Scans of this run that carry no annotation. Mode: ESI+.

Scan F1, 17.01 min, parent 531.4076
[
111.069, 8
273.225, 43
291.221, 32
345.256, 100
513.432, 43
]

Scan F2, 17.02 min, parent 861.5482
[
271.179, 5
537.469, 4
601.638, 100
605.470, 11
676.593, 4
730.738, 91
843.417, 10
844.729, 5
]

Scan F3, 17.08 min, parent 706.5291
[
184.073, 100
185.077, 27
186.078, 12
]

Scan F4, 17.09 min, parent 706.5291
[
184.063, 100
185.046, 30
186.045, 13
]

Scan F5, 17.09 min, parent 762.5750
[
184.073, 100
337.269, 8
524.062, 4
577.514, 8
621.488, 22
686.056, 6
]

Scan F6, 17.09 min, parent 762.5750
[
577.636, 23
621.566, 53
704.604, 100
705.213, 4
]

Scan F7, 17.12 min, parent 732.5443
[
184.020, 100
185.014, 27
186.086, 10
]

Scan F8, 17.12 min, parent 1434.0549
[
704.633, 92
705.529, 4
718.709, 12
730.660, 100
744.663, 13
887.650, 5
913.702, 5
1375.192, 6
]

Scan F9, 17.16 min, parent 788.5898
[
601.648, 10
602.675, 18
603.638, 86
730.625, 100
]

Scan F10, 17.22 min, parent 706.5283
[
184.073, 100
185.077, 27
186.078, 11
]

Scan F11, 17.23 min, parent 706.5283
[
184.067, 100
185.046, 33
186.057, 15
]

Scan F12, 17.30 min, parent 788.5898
[
601.591, 6
602.652, 11
603.598, 61
730.626, 100
]

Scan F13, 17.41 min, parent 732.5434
[
184.038, 100
185.015, 34
186.067, 11
]

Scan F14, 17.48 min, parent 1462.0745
[
730.666, 60
731.640, 100
732.613, 56
744.642, 8
745.671, 13
746.629, 7
914.812, 7
915.670, 4
1403.308, 5
]

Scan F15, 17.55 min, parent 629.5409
[
269.230, 5
270.207, 6
339.323, 5
340.412, 8
341.346, 73
342.320, 100
343.314, 39
]

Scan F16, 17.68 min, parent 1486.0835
[
730.616, 90
744.665, 13
756.620, 100
770.753, 13
913.736, 5
939.699, 6
1427.189, 6
]

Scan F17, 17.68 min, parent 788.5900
[
602.673, 4
603.644, 69
647.623, 40
730.616, 100
731.365, 5
]

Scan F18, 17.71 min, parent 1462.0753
[
730.691, 61
731.685, 100
732.652, 54
744.681, 9
745.702, 12
746.719, 10
914.789, 6
1403.197, 5
]

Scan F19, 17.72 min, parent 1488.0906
[
730.617, 54
731.615, 90
732.637, 47
744.621, 10
745.677, 15
746.664, 6
756.067, 5
756.697, 61
757.651, 100
758.648, 48
770.646, 10
771.666, 14
772.666, 7
914.673, 5
940.815, 6
1429.334, 7
]

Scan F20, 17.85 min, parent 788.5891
[
603.627, 76
647.595, 100
648.318, 5
730.628, 19
]

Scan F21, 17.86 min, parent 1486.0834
[
730.615, 93
744.745, 16
756.706, 100
770.702, 14
913.866, 4
939.690, 4
1427.256, 7
]

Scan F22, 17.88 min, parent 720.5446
[
184.074, 100
185.077, 27
186.078, 11
]

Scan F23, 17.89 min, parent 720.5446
[
184.092, 100
185.075, 32
186.097, 11
]

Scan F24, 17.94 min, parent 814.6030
[
627.642, 13
628.714, 19
629.617, 100
630.371, 5
756.625, 25
]

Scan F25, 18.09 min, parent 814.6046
[
627.649, 10
628.711, 18
629.651, 100
673.640, 6
756.633, 29
]

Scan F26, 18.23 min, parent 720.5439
[
184.074, 100
185.077, 27
186.078, 11
]

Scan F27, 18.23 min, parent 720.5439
[
184.070, 100
185.046, 30
186.039, 12
]

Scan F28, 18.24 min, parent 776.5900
[
95.085, 5
121.101, 6
135.117, 4
184.074, 100
385.273, 5
591.538, 13
635.505, 38
]

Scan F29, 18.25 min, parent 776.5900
[
184.078, 6
577.683, 5
591.626, 53
635.644, 100
718.633, 64
]

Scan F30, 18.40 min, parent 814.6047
[
627.657, 8
628.677, 14
629.667, 100
673.626, 8
756.650, 30
]

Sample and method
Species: Homo sapiens
Instrument: LTQ Orbitrap Velos
Material: cultured cells (lipid extract)
Strain: Huh7 cell line
Time: 72 h
Dose: 30 uM
Method: positive ion mode lipidomics, LC-MS/MS
Data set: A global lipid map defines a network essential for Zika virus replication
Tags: lipidomics, Zika virus
